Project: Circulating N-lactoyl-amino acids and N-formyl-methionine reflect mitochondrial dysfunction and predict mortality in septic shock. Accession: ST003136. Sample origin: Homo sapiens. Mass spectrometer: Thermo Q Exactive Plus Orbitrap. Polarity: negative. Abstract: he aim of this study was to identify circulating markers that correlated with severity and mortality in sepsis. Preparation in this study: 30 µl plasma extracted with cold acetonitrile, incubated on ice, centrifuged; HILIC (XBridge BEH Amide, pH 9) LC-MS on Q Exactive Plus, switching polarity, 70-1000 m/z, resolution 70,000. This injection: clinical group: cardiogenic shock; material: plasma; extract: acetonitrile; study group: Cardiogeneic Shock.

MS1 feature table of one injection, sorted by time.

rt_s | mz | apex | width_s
131 | 224.763 | 7.8e4 | 16
131 | 257.078 | 7.8e4 | 12
131 | 600.248 | 6.9e4 | 12
131 | 161.009 | 5.5e4 | 13
131 | 355.168 | 5.2e4 | 28
131 | 211.062 | 4.8e4 | 11
132 | 230.978 | 9.4e5 | 10
132 | 194.057 | 2.6e5 | 13
134 | 581.366 | 3.5e5 | 26
134 | 197.057 | 2.8e5 | 13
134 | 602.347 | 2.8e5 | 29
134 | 135.045 | 1.7e5 | 22
134 | 159.041 | 1.2e5 | 11
134 | 152.048 | 7.9e4 | 12
134 | 568.362 | 7.8e4 | 26
134 | 504.309 | 6.4e4 | 22
135 | 582.378 | 7.5e5 | 29
135 | 254.623 | 5.1e5 | 30
135 | 532.839 | 2.5e5 | 31
135 | 563.347 | 1.9e5 | 28
135 | 565.363 | 1.3e5 | 28
135 | 132.067 | 9.7e4 | 11
135 | 222.765 | 9.3e4 | 17
135 | 105.038 | 7.8e4 | 17
135 | 604.362 | 7.2e4 | 29
135 | 91.056 | 7.2e4 | 16
135 | 369.156 | 6.4e4 | 32
136 | 111.020 | 4.3e5 | 12
136 | 253.083 | 1.0e5 | 11
136 | 316.019 | 7.6e4 | 8
136 | 111.045 | 6.6e4 | 19
136 | 151.046 | 6.4e4 | 6
137 | 140.986 | 4.8e5 | 13
137 | 561.331 | 2.8e5 | 25
137 | 187.028 | 2.0e5 | 10
137 | 321.003 | 1.6e5 | 7
137 | 319.005 | 1.5e5 | 8
137 | 449.255 | 1.3e5 | 30
137 | 546.855 | 1.3e5 | 11
137 | 106.044 | 1.1e5 | 16
